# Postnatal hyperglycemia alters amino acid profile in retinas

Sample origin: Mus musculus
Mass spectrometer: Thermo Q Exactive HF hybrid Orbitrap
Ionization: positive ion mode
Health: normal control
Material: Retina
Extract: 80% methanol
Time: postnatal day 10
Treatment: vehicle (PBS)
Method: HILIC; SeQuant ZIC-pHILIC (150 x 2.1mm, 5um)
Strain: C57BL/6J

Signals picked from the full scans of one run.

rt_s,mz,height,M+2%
638,318.1291,9.1e4,-
638,230.0955,8.8e4,-
638,637.1358,8.8e4,-
638,755.0995,7.7e4,-
638,308.0905,7.4e4,-
638,276.1074,6.4e4,-
638,288.0866,6.1e4,-
638,210.0969,6.1e4,-
638,212.0388,5.9e4,-
638,191.0545,5.3e4,-
638,234.0969,4.8e4,-
638,375.1985,4.4e4,-
638,130.0501,3.9e4,-
638,257.1527,3.9e4,-
638,233.1491,3.7e4,-
638,279.1588,3.5e4,-
638,85.0291,3.4e4,-
638,320.0907,3.0e4,-
640,348.1839,2.4e5,-
640,163.1326,1.2e5,-
640,146.0811,8.7e4,-
640,252.1075,6.2e4,-
640,174.1275,4.8e4,-
640,240.1075,4.4e4,-
640,222.0427,3.9e4,-
640,335.0942,3.6e4,-
640,428.0441,3.2e4,-
641,233.1129,2.7e5,-
643,768.1229,2.1e5,-
643,219.1336,1.5e5,-
643,183.0432,1.3e5,-
643,384.5644,8.1e4,-
643,330.1395,5.9e4,-
644,347.9531,3.6e5,-
644,114.0553,1.8e5,-
644,107.0657,1.8e5,-
644,895.7109,1.6e5,-
644,427.0508,1.0e5,-
644,343.1529,6.5e4,-
646,259.1068,3.3e5,-
646,184.0731,3.2e5,-
646,336.0867,2.3e5,-
646,170.1651,1.9e5,-
646,307.0825,1.8e5,-
646,125.0000,1.7e5,-
646,628.3106,1.1e5,-
646,78.0678,1.0e5,-
647,157.0800,3.6e5,-
647,362.0833,2.3e5,-
650,605.1735,3.8e5,-
650,343.1641,3.6e5,-
650,87.0792,3.2e5,-
650,284.1060,2.6e5,-
650,301.1268,1.3e5,-
652,515.2132,3.6e5,-
652,87.0447,3.6e5,-
652,461.6163,2.5e5,-
652,353.4233,2.0e5,-
653,287.1458,2.4e5,-
654,651.3184,2.2e5,-
654,87.0559,1.9e5,-
654,100.5290,1.4e5,-
656,132.1767,3.4e5,-
658,279.2485,2.1e5,-
658,78.2664,1.4e5,-
659,157.0772,2.2e5,-
659,100.5297,1.9e5,-
660,333.0630,3.5e5,-
660,628.3136,2.7e5,-
660,226.1913,2.6e5,-
660,72.0557,1.9e5,-
660,115.4044,1.7e5,-
662,904.7745,3.4e5,-
662,115.4034,1.8e5,-
662,88.3557,1.8e5,-
662,69.8120,1.4e5,-
663,123.0553,3.7e5,-
663,133.0460,3.4e5,-
663,90.0399,3.3e5,-
663,353.4266,2.5e5,-
663,186.9354,2.5e5,-
663,461.6205,2.3e5,-
663,88.3562,1.4e5,-
665,90.0713,3.2e5,-
665,226.1936,2.1e5,-
667,90.0919,2.5e5,-
667,279.2505,2.5e5,-
667,361.1648,1.6e5,-
667,78.2671,1.5e5,-
670,465.0989,2.1e5,-
670,904.7596,1.2e5,-
671,190.1183,2.7e5,-
671,156.1114,2.3e5,-
671,353.4289,1.6e5,-
671,349.0733,9.5e4,-
673,444.0949,8.8e4,-
674,252.1437,1.8e5,-
674,174.0872,1.1e5,-
676,118.0795,2.7e5,-
676,552.0839,1.8e5,-
676,427.0681,1.5e5,-
676,330.0723,9.2e4,-
676,507.1206,9.2e4,-
677,126.0738,2.3e5,-
677,360.0559,2.1e5,-
677,92.0170,1.8e5,-
677,645.1024,1.4e5,-
677,127.9917,1.4e5,-
677,128.0437,1.2e5,-
677,126.0054,9.8e4,-
679,250.9636,3.2e5,-
679,398.0328,3.0e5,-
679,610.0859,3.0e5,-
679,367.1496,2.2e5,-
679,129.9697,1.6e5,-
679,454.0937,1.3e5,-
679,473.1195,1.3e5,-
679,143.0175,1.2e5,-
679,146.0603,1.1e5,-
679,237.0371,9.7e4,-
679,125.6342,8.2e4,-
679,684.1383,6.8e4,-
681,523.0476,2.5e5,-
681,395.0733,2.4e5,-
681,219.0973,2.3e5,-
681,102.0747,1.3e5,-
681,187.0380,1.3e5,-
681,146.5838,1.3e5,-
681,487.0666,1.3e5,-
681,753.0914,1.2e5,-
681,110.0481,1.2e5,-
681,147.5704,1.1e5,-
681,697.1014,1.1e5,-
681,312.0521,9.3e4,-
681,110.0071,7.7e4,-
681,100.1125,5.0e4,-
683,397.1054,3.7e5,-
683,251.1072,3.4e5,-
683,558.1204,3.1e5,-
683,147.1413,3.0e5,-
683,768.1222,2.5e5,-
683,876.1096,2.5e5,-
683,125.9444,1.8e5,-
683,295.0260,1.8e5,-
683,126.1242,1.6e5,-
683,307.9923,1.5e5,-
683,394.0752,1.5e5,-
683,147.1116,1.5e5,-
683,308.1875,1.4e5,-
683,129.9686,1.4e5,-
683,893.1357,1.4e5,-
683,808.1495,1.4e5,-
683,143.0790,1.3e5,-
683,233.0587,1.3e5,-
683,773.0773,1.2e5,-
683,735.1000,1.1e5,-
683,133.8407,1.0e5,-
683,130.1568,9.6e4,-
683,78.2667,7.4e4,-
683,437.0668,7.2e4,-
683,419.0875,6.6e4,-
684,683.1349,3.8e5,-
684,251.1096,2.9e5,-
684,84.0315,2.9e5,-
684,772.1497,2.7e5,-
684,179.0482,2.1e5,-
684,191.0659,2.1e5,-
684,250.9666,2.0e5,-
684,128.0444,1.3e5,-
684,112.0397,1.2e5,-
684,425.0438,1.2e5,-
684,74.0607,1.2e5,-
684,167.0871,1.1e5,-
684,878.1072,8.4e4,-
684,107.0607,6.3e4,-
686,146.9471,2.4e5,-
686,80.0501,1.8e5,-
686,147.5674,1.3e5,-
686,146.5873,1.2e5,-
686,186.9363,1.0e5,-
686,147.1182,9.5e4,-
686,194.0842,6.3e4,-
688,132.1048,2.4e5,-
688,85.0421,1.5e5,-
688,543.1745,1.2e5,-
688,273.0183,1.0e5,-
688,85.0524,5.3e4,-
689,169.0582,2.9e5,-
691,147.1728,3.3e5,-
691,413.0891,2.2e5,-
691,358.1640,2.0e5,-
691,216.0629,1.9e5,-
691,648.1186,1.8e5,-
691,146.9522,1.1e5,-
691,434.1437,1.0e5,-
692,147.0121,3.3e5,-
692,147.2059,1.7e5,-
692,230.1398,1.2e5,-
692,258.0751,9.7e4,-
694,398.0894,1.0e5,-
